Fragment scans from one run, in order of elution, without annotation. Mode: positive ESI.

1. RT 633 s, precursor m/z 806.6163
184.0533:1 191.9825:1 196.0499:1 216.9032:1 247.1517:1 428.3709:1 609.4464:4 610.4491:2 611.4393:1 612.4673:1 738.5696:2 739.5703:2 803.5541:1 803.6218:2 803.6704:1 804.6137:1 804.6823:2 806.6151:100

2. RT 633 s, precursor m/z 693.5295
374.2928:4 411.2655:4 422.2558:7 436.2749:58 437.2804:17 438.2937:11 439.3037:2 560.4827:2 609.4453:8 610.4500:3 630.5424:11 631.5516:5 690.5247:4 691.4642:3 693.5287:100

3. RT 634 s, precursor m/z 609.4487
353.1988:32 354.2019:8 355.2065:1 609.4486:100

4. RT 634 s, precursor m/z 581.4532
282.2661:4 300.3141:2 323.1853:10 324.1910:2 325.2014:64 326.2051:12 327.2106:4 578.4639:3 579.3040:3 579.4431:14 581.4531:100

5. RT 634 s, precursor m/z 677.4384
353.1986:15 354.2018:4 609.4479:100 610.4518:42 611.4572:8

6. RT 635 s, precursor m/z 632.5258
145.0741:13 157.0747:14 171.0931:16 183.0939:15 185.1110:14 197.1112:23 199.1249:13 211.1274:23 239.1249:17 253.1785:80 254.1810:26 271.1907:33 281.1754:54 299.1859:100 300.1892:19 313.2044:19 629.5024:27 632.5271:14

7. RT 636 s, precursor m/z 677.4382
353.1992:18 354.2020:5 609.4490:100 610.4528:42 611.4570:10

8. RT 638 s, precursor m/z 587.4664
121.0719:17 145.0748:25 169.0761:18 173.1074:24 197.1103:18 211.1274:22 253.1800:100 254.1822:31 257.1356:20 271.1893:63 281.1769:41 299.1871:70 300.1903:20 301.2018:28 313.2043:18 511.3782:16 584.4693:28 585.4755:30

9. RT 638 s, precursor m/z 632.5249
133.0712:18 135.0892:14 145.0741:15 147.0901:22 159.0908:18 169.0764:13 187.1262:13 197.1099:26 215.1214:14 253.1792:64 271.1891:34 281.1737:33 299.1864:49 353.1993:100 354.2018:16 376.2501:68 377.2556:24 629.5047:24

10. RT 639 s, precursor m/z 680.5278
309.2042:6 353.1980:6 360.2812:15 361.2823:6 362.2925:5 424.2795:41 425.2822:8 426.2914:61 427.2960:14 609.4489:23 610.4534:15 611.4639:35 612.4677:16 613.4639:7 616.5275:33 617.5327:16 677.5311:5 680.5272:100

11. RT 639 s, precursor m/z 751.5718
123.0890:1 161.1097:1 184.0516:1 309.2057:1 347.2057:1 361.2618:3 362.2649:1 392.2790:2 426.2870:1 469.3067:2 470.3065:1 497.3548:1 611.4670:1 682.5428:4 683.5388:1 704.5284:1 749.5632:1 751.5726:100

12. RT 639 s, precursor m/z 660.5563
151.0491:100 152.0536:6 168.0774:73 169.0809:7 219.1901:3 257.2358:4 320.2827:10 339.2963:4 384.2824:5 402.2973:4 404.3079:100 405.3110:23 406.3137:3 657.5084:4 657.5791:4

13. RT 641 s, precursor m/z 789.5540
207.0796:3 235.0784:2 251.0730:2 279.0734:11 280.0757:3 297.0832:8 505.2751:2 617.4072:5 618.3987:2 674.4570:2 677.4297:5 678.4265:2 729.5316:10 730.5367:5 786.0521:2 786.5891:17 787.5966:11 789.5530:100

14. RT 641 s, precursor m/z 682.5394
360.2783:7 398.2614:2 424.2779:17 425.2802:2 426.2902:55 427.2930:17 611.4619:9 612.4673:3 616.5295:11 617.5302:5 680.5265:38 682.5403:100

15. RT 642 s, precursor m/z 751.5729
203.1592:1 347.2085:1 361.2625:2 362.2649:1 392.2861:1 469.3089:2 470.3108:1 609.4481:1 682.5394:1 683.5425:1 709.5195:1 751.5723:100

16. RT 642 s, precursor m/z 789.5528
207.0780:2 233.0620:2 235.0789:2 251.0749:2 279.0724:13 280.0768:2 297.0836:9 353.1472:2 617.4022:5 618.4033:2 674.4629:2 677.4218:5 678.4306:2 729.5295:9 730.5347:5 786.5864:14 787.5942:9 789.5517:100

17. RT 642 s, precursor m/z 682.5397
84.9932:3 97.0690:2 360.2808:8 398.2576:12 424.2754:8 425.2769:4 426.2918:72 427.2946:18 597.4512:3 611.4645:11 612.4614:6 616.5266:14 617.5419:5 618.5300:2 679.5260:2 679.5605:3 680.5240:44 682.5381:100

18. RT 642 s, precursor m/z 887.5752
374.1495:6 531.2382:10 549.2501:5 559.2321:7 591.2585:100 592.2632:36 593.2618:7 608.2607:11 609.2726:48 609.4612:4 610.2736:19 611.2715:4 819.6072:4 869.5620:7 870.5658:9 884.6291:30 885.6381:24 887.5745:25

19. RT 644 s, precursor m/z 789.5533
233.0637:2 235.0770:2 251.0735:3 261.0602:2 279.0724:15 280.0757:3 297.0835:12 353.1483:2 617.4006:5 618.4103:3 674.4606:2 677.4277:4 678.4258:3 729.5305:12 730.5324:6 786.5935:12 787.5917:6 789.5528:100

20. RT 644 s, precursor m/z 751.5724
129.0246:1 135.0887:1 203.1584:1 294.2990:1 347.1993:1 361.2649:8 362.2644:4 392.2825:4 411.2638:2 469.3057:2 597.4570:1 685.5322:2 694.5423:2 695.5546:1 748.5792:2 749.5457:2 749.5991:2 751.5724:100

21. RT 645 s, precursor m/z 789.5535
205.0651:2 233.0640:7 251.0747:5 261.0592:3 279.0716:18 280.0739:3 297.0841:17 298.0872:2 353.1489:3 617.4020:4 677.4265:4 678.4266:2 729.5319:8 730.5337:4 786.5904:8 787.5945:4 787.6715:2 789.5536:100

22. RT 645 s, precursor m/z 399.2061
131.0579:3 195.0794:2 339.1817:2 343.2099:3 379.3116:2 397.1858:3 399.2057:100

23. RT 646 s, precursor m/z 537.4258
107.0542:12 121.0711:18 123.0885:11 133.0742:22 135.0902:20 143.0570:11 147.0877:14 253.2008:12 264.2517:23 280.2491:30 281.2556:13 282.2679:39 283.2662:21 300.3092:12 309.2068:100 310.2102:16 535.4276:11 537.4243:36

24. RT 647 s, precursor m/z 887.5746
531.2350:10 532.2397:5 549.2454:7 559.2315:6 591.2589:100 592.2621:41 593.2654:8 608.2606:13 609.2691:44 610.2755:18 611.2744:4 820.6312:8 869.5616:10 870.5657:7 884.6263:6 885.5559:6 885.6313:5 887.5718:25

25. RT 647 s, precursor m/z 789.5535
205.0674:3 233.0621:6 251.0761:5 261.0587:2 269.0874:2 279.0708:32 280.0756:5 297.0832:22 298.0893:4 353.1501:6 617.4057:3 618.4086:3 677.4241:4 729.5348:8 730.5280:3 786.6107:4 787.6390:3 789.5524:100

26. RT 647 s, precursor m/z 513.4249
102.0594:4 228.2119:10 256.2472:38 257.2514:7 274.2543:3 283.2498:45 284.2530:8 452.7917:3 510.5915:12 511.2129:3 513.4241:100

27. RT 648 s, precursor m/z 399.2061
151.0465:5 337.1665:4 339.1814:9 397.1897:5 399.2051:100

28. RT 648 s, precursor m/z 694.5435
152.0423:2 279.2141:2 374.2941:20 375.2987:5 438.2956:60 439.2986:16 440.2953:5 630.5429:22 631.5470:9 691.5187:2 694.5437:100

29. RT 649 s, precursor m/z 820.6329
146.9543:1 184.0506:1 635.5303:1 759.5306:1 760.5350:1 817.6624:1 818.6072:2 818.6561:1 820.6323:100

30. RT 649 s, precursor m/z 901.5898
531.2386:9 532.2403:6 559.2319:8 560.2338:4 563.2628:17 564.2658:6 590.2512:4 591.2597:100 592.2627:39 593.2614:10 622.2774:11 623.2856:31 624.2879:12 625.2699:4 869.5613:17 870.5693:13 901.5894:28

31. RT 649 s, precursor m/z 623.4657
84.9923:6 109.0679:3 311.2080:4 331.9417:3 353.1971:29 354.2023:11 393.9643:8 413.9677:5 415.9686:4 455.9797:6 457.9755:4 475.9859:8 477.9872:11 540.0055:28 541.0065:4 558.0131:10 621.4403:3 623.4649:100

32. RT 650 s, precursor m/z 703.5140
286.1301:1 304.1417:1 322.1523:1 350.1492:1 422.2587:6 423.2664:1 434.2828:1 461.2444:1 462.2756:1 479.2583:4 480.2622:1 591.3875:13 592.3879:5 593.3911:1 700.5513:1 701.5355:1 703.5150:100

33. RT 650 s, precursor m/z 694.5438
181.0263:2 253.0557:3 374.2959:10 375.2979:4 438.2944:44 439.2971:10 440.2977:4 614.5526:2 630.5443:27 631.5479:14 632.5558:2 691.5249:2 692.5231:2 694.5446:100

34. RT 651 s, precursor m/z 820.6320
85.0655:1 146.9566:1 181.0273:1 184.0503:2 348.1289:1 609.4369:1 613.5740:1 614.5607:1 635.5429:2 707.5403:1 759.5320:4 760.5314:1 761.5477:1 817.5812:1 817.6610:1 817.6954:1 818.6234:3 820.6319:100

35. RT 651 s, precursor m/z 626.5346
84.9928:16 99.0093:4 144.0758:7 145.0772:4 311.2108:12 353.1980:37 354.2036:14 355.2010:5 370.2820:3 562.5172:4 606.6204:3 623.0340:17 623.4644:100 624.0331:8 624.4682:81 626.5349:76

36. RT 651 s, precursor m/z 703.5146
286.1291:1 304.1391:1 322.1519:2 350.1474:1 434.2872:1 461.2443:1 462.2768:1 479.2580:4 480.2634:1 591.3873:15 592.3904:6 593.3926:1 647.4515:1 701.5378:1 703.5146:100

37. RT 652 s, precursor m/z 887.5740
531.2369:11 532.2405:4 548.2426:4 549.2465:8 559.2339:9 560.2361:3 591.2591:100 592.2625:42 593.2629:10 608.2637:12 609.2699:50 610.2734:18 611.2778:4 820.6281:5 869.5634:11 870.5641:6 887.5728:24

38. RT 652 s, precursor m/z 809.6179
527.3605:1 609.4416:1 806.5986:1 807.6370:1 809.6155:100

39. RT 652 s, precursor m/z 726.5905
163.0470:8 181.0266:43 191.0484:9 207.0432:10 209.0612:22 235.0431:8 236.0440:8 253.0548:100 254.0544:14 309.1216:16 317.1585:21 319.1708:8 327.1362:15 328.1342:8 685.4351:24 686.4409:9 723.5676:11 724.5535:13

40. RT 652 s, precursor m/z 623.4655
131.0595:1 329.9480:2 331.9461:1 333.9370:1 353.1987:38 354.2024:7 393.9628:4 413.9711:2 415.9639:2 455.9828:2 475.9864:4 477.9845:7 540.0057:17 541.0051:2 558.0128:4 606.6150:2 623.4645:100

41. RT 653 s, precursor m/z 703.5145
123.0858:1 190.1015:1 286.1272:1 322.1525:1 350.1490:1 367.1254:1 479.2581:4 480.2600:2 591.3865:14 592.3920:5 593.3956:2 700.5655:1 701.5295:2 701.5720:2 703.5142:100

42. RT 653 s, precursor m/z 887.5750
531.2378:10 532.2404:3 549.2473:7 559.2317:9 560.2377:4 591.2596:100 592.2625:37 593.2666:8 608.2631:12 609.2709:46 610.2740:15 611.2779:4 820.6302:3 869.5632:10 870.5736:6 887.5735:19

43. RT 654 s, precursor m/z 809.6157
335.2392:1 527.3537:1 806.5941:1 807.6204:1 809.6163:100

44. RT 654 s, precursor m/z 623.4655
84.9918:5 289.9253:3 309.2087:3 331.9393:4 353.1987:44 354.2014:13 393.9656:3 413.9702:3 415.9656:5 455.9814:6 475.9840:6 477.9867:9 540.0032:26 541.0057:4 558.0103:6 606.6183:4 620.4442:3 623.4669:100

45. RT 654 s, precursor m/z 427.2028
131.0547:3 135.0537:3 165.0663:5 177.0678:3 183.0931:4 213.1040:4 239.1622:3 295.1516:4 300.3149:4 367.1777:100 368.1830:20 385.1945:5 425.2845:3 425.3165:3 427.2017:85

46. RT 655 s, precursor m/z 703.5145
97.0670:2 149.1063:1 161.1038:1 187.1243:1 201.1448:1 203.1582:1 255.1943:2 311.2610:2 479.2559:5 480.2556:1 591.3851:16 592.3900:6 593.3892:1 637.4775:1 700.5405:1 701.5233:3 701.5700:3 703.5137:100

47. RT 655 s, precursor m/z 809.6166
158.9424:1 184.0567:1 311.2646:1 335.2566:1 353.2627:1 409.3691:1 527.3505:2 583.2483:1 670.5632:1 767.5838:1 806.6413:1 806.7147:1 807.6248:1 807.6951:1 809.6163:100

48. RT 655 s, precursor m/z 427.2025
90.9418:4 133.0721:4 135.0524:3 165.0657:10 169.0779:7 179.0816:3 190.0788:3 239.1613:5 367.1778:100 368.1806:14 427.2041:73

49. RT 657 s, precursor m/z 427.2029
90.9395:6 157.0715:3 158.9399:6 163.0903:6 165.0667:10 191.0809:4 203.0842:3 226.9330:5 267.1626:4 357.1925:4 367.1793:100 368.1803:29 385.1888:5 425.1670:4 427.2018:88

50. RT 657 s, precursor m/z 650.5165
169.0450:4 307.1858:3 330.2690:8 331.2705:3 348.2751:4 367.2220:6 394.2682:30 395.2102:4 395.2701:12 396.2694:4 586.5195:25 587.5231:12 589.4476:6 647.4398:4 647.5067:4 647.5405:4 648.5360:3 650.5168:100

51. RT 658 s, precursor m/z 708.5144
439.1962:16 440.2033:4 495.2620:82 496.2666:26 497.2695:6 551.3274:100 552.3312:41 553.3334:7 607.3903:91 608.3956:42 609.3972:9 663.4550:76 664.4577:33 665.4617:9 708.5172:3

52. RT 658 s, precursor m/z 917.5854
503.2408:11 552.2740:12 565.2432:14 566.2448:7 579.2598:40 580.2629:23 606.2449:8 607.2543:29 608.2603:13 639.2827:75 640.2866:37 641.2899:9 799.5557:9 858.5698:6 885.5585:48 886.5626:35 887.5637:8 917.5865:100

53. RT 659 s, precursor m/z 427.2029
90.9416:3 158.9404:5 300.3143:3 367.1778:100 368.1850:16 369.1810:6 385.1859:7 425.2381:4 427.2029:96

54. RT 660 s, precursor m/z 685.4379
685.4375:100

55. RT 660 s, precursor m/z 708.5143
439.1985:15 440.2001:4 495.2620:80 496.2654:27 497.2682:4 551.3268:100 552.3307:35 553.3313:6 607.3913:93 608.3941:36 609.3985:8 663.4550:76 664.4579:35 665.4595:10

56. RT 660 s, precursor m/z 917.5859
521.2470:7 552.2691:12 565.2481:13 579.2559:43 580.2676:21 606.2475:7 607.2533:31 608.2597:11 639.2829:94 640.2857:29 641.2912:7 685.4392:8 799.5580:11 800.5588:7 885.5605:44 886.5632:34 887.5648:10 917.5845:100

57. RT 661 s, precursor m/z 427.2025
131.0599:5 143.0602:4 147.0528:5 157.0743:4 183.0967:4 203.0860:4 211.0945:5 300.3096:6 335.1530:4 367.1794:100 368.1812:21 371.1761:4 427.2021:92

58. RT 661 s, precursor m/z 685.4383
685.4384:100

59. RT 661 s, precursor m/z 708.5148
439.1974:16 440.2010:4 495.2625:94 496.2659:29 497.2694:4 551.3270:100 552.3306:41 553.3339:8 607.3913:98 608.3949:44 609.3979:8 663.4551:74 664.4584:33 665.4622:8

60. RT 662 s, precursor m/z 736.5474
74.0589:90 226.9281:7 416.3046:14 480.3091:26 481.3073:5 482.3108:6 495.2626:6 551.3263:5 607.3982:6 614.5510:4 663.4886:5 669.5418:30 670.5494:15 672.5546:24 673.5566:10 733.5737:6 734.5703:5 736.5551:100

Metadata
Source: Sarcophyton glaucum
Instrument: maXis
This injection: method: C18 reverse phase, ESI positive, maXis; setting: Peleliu; material: soft coral crude extract; extract: dichloromethane-methanol (1:1); strain: S. glaucum clade F; latitude and longitude as deposited: 6.98 N, 134.22 E
Study: Sarcophyton coral samples from Palau
